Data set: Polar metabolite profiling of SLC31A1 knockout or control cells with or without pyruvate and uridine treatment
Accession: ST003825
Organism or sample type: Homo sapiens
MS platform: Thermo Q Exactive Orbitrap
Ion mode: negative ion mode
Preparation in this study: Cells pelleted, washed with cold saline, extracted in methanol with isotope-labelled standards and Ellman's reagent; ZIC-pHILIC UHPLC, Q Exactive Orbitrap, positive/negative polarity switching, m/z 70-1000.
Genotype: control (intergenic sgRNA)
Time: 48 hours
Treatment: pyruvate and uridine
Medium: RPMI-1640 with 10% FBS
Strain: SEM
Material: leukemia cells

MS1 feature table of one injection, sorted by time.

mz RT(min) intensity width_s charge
228.051 6.74 7.6e4 3 -
398.959 6.76 4.2e5 3 -
379.008 6.76 3.1e5 3 -
321.985 6.76 9.4e4 10 -
226.997 6.76 1.1e5 14 -
192.030 6.76 7.8e4 14 -
395.174 6.78 1.1e5 5 -
246.018 6.79 1.3e5 8 -
347.026 6.81 3.4e5 9 -
354.068 6.81 1.9e5 11 -
174.013 6.81 1.1e6 36 -
254.015 6.81 3.1e5 12 -
364.053 6.81 1.4e5 14 -
527.024 6.81 1.0e5 21 -
173.001 6.81 9.3e4 8 -
100.012 6.81 8.9e4 12 -
381.049 6.81 8.2e4 8 -
203.023 6.81 7.9e4 12 -
229.987 6.83 1.1e6 3 -
260.992 6.83 1.1e6 3 -
276.988 6.83 9.9e5 3 -
350.976 6.83 8.3e5 3 -
275.980 6.83 3.9e5 3 -
303.975 6.83 3.6e5 3 -
398.959 6.83 3.5e5 3 -
273.977 6.83 3.5e5 3 -
261.980 6.83 2.6e5 3 -
458.905 6.83 2.4e5 3 -
394.765 6.83 1.7e5 4 -
460.902 6.83 7.5e4 24 -
122.025 6.84 5.3e5 8 -
178.072 6.84 1.5e5 14 -
335.043 6.84 1.5e5 14 -
337.042 6.86 1.1e6 9 1
201.026 6.86 6.3e5 24 -
153.991 6.86 1.7e5 8 -
280.104 6.86 1.4e5 22 -
290.069 6.86 1.0e5 7 -
320.063 6.88 3.5e5 7 1
302.052 6.89 3.3e5 6 1
728.995 6.89 1.9e5 11 -
189.004 6.89 1.6e5 29 -
100.004 6.89 1.1e5 9 -
327.057 6.89 9.6e4 12 -
338.073 6.89 8.5e4 4 -
163.061 6.91 1.1e6 15 1
247.063 6.91 1.0e6 6 1
291.053 6.91 6.1e5 6 1
187.025 6.91 5.9e5 49 -
116.035 6.91 4.8e5 28 -
247.027 6.91 3.5e5 7 -
246.067 6.91 2.4e5 6 -
256.046 6.91 2.1e5 24 -
301.056 6.91 1.9e5 20 -
290.057 6.91 1.8e5 5 -
251.077 6.91 1.4e5 23 -
258.062 6.91 1.4e5 12 -
88.040 6.91 1.4e5 11 -
215.056 6.91 1.3e5 16 -
191.039 6.91 1.3e5 20 -
129.056 6.91 1.1e5 29 -
349.059 6.91 8.1e4 7 -
146.046 6.94 1.6e6 9 -
115.004 6.94 1.4e6 4 -
203.037 6.94 1.1e6 12 -
202.040 6.94 3.1e5 10 -
386.973 6.94 1.8e5 13 -
174.041 6.94 1.5e5 13 -
124.988 6.94 1.3e5 36 -
176.028 6.94 1.3e5 40 -
128.030 6.94 1.2e5 7 -
217.053 6.94 1.2e5 6 -
212.003 6.94 1.2e5 18 -
199.991 6.94 9.6e4 20 -
363.039 6.96 6.2e5 12 -
71.014 6.96 4.6e5 24 -
291.036 6.96 2.4e5 18 -
353.036 6.96 1.8e5 15 -
324.066 6.96 1.8e5 21 -
170.010 6.96 1.7e5 81 -
114.020 6.96 1.5e5 69 -
157.014 6.96 1.4e5 46 -
158.014 6.96 1.2e5 6 -
390.049 6.96 1.2e5 5 -
579.001 6.96 9.4e4 13 -
134.025 6.96 9.0e4 20 -
160.008 6.96 8.5e4 6 -
122.086 6.99 1.1e6 9 -
116.072 6.99 9.2e5 16 -
169.062 6.99 2.6e5 15 -
143.018 6.99 8.2e4 6 -
129.032 6.99 7.7e4 6 -
639.075 6.99 7.4e4 12 -
364.944 7.01 2.9e5 13 1
123.056 7.01 4.1e5 19 -
377.073 7.01 3.5e5 15 -
237.062 7.01 3.2e5 15 -
109.041 7.01 3.1e5 25 -
153.990 7.01 2.4e5 15 -
111.020 7.01 1.9e5 87 -
362.043 7.01 1.7e5 12 -
730.992 7.01 1.7e5 10 -
77.013 7.01 1.7e5 16 -
154.003 7.01 1.6e5 6 -
294.994 7.01 1.5e5 19 -
375.057 7.01 1.5e5 11 -
465.100 7.01 1.4e5 15 -
340.991 7.01 1.4e5 13 -
178.044 7.01 1.1e5 27 -
145.031 7.01 1.0e5 6 -
364.041 7.01 9.6e4 10 -
389.053 7.01 9.5e4 7 -
381.031 7.01 9.4e4 3 -
357.047 7.01 8.8e4 12 -
300.036 7.01 7.9e4 3 -
363.075 7.01 7.5e4 7 -
439.074 7.01 7.5e4 16 -
244.046 7.01 7.4e4 10 -
378.989 7.03 3.1e5 13 -
273.062 7.03 2.1e5 15 -
313.056 7.03 1.3e5 18 -
333.047 7.04 1.5e6 14 1
165.996 7.04 1.2e6 13 -
275.041 7.04 1.1e6 18 1
153.067 7.04 1.1e6 16 -
231.051 7.04 1.0e6 25 1
207.051 7.04 8.7e5 18 -
151.051 7.04 7.5e5 15 -
189.041 7.04 5.2e5 16 -
159.011 7.04 4.6e5 10 -
169.014 7.04 4.2e5 24 -
203.020 7.04 3.8e5 15 -
289.056 7.04 3.6e5 15 -
139.999 7.04 3.5e5 15 -
133.014 7.04 3.4e5 16 -
200.057 7.04 3.0e5 13 -
201.982 7.04 2.9e5 21 -
126.905 7.04 2.8e5 16 -
405.068 7.04 2.7e5 14 1
359.062 7.04 2.6e5 14 -
439.046 7.04 2.5e5 15 1
307.067 7.04 2.3e5 18 -
271.057 7.04 2.0e5 13 -
161.046 7.04 2.0e5 15 -
183.078 7.04 1.9e5 16 -
185.009 7.04 1.9e5 15 -
433.062 7.04 1.7e5 11 -
407.085 7.04 1.6e5 10 -
133.041 7.04 1.6e5 16 -
315.072 7.04 1.4e5 16 -
452.041 7.04 1.4e5 13 1
154.996 7.04 1.3e5 7 -
322.998 7.04 1.3e5 12 -
152.083 7.04 1.3e5 15 -
91.249 7.04 1.3e5 13 -
381.970 7.04 1.2e5 13 -
752.976 7.04 1.2e5 12 -
368.984 7.04 1.2e5 13 -
329.052 7.04 1.1e5 16 -
199.073 7.04 1.0e5 15 -
245.999 7.04 1.0e5 3 -
313.105 7.04 1.0e5 10 -
467.068 7.04 9.8e4 7 -
477.069 7.04 9.3e4 14 -
345.064 7.04 9.1e4 10 -
457.057 7.04 9.0e4 12 -
523.075 7.04 8.9e4 9 -
291.008 7.06 3.2e5 15 -
417.069 7.06 2.7e5 15 1
431.095 7.06 2.2e5 14 1
303.072 7.06 1.7e5 15 -
385.089 7.06 1.4e5 12 -
244.007 7.06 8.8e4 10 -
289.029 7.06 1.6e6 11 1
335.062 7.06 1.6e6 15 1
319.048 7.06 1.5e6 10 1
161.009 7.06 1.5e6 16 -
165.067 7.06 1.4e6 16 1
390.037 7.06 1.3e6 9 -
127.004 7.06 1.1e6 22 -
230.010 7.06 1.1e6 8 1
130.023 7.06 9.8e5 22 -
305.052 7.06 8.5e5 16 1
275.022 7.06 7.8e5 10 -
319.067 7.06 6.1e5 15 -
518.963 7.06 5.1e5 12 1
124.004 7.06 4.9e5 13 -
245.030 7.06 4.8e5 14 -
273.073 7.06 4.5e5 18 -
593.960 7.06 4.5e5 7 1
318.052 7.06 4.0e5 10 -
247.046 7.06 3.9e5 40 -
167.005 7.06 3.8e5 10 -
361.078 7.06 3.5e5 15 -
235.046 7.06 3.4e5 15 -
304.068 7.06 3.2e5 15 1
199.025 7.06 3.2e5 15 -
255.062 7.06 3.0e5 19 1
485.078 7.06 2.9e5 10 -
493.064 7.06 2.8e5 12 -
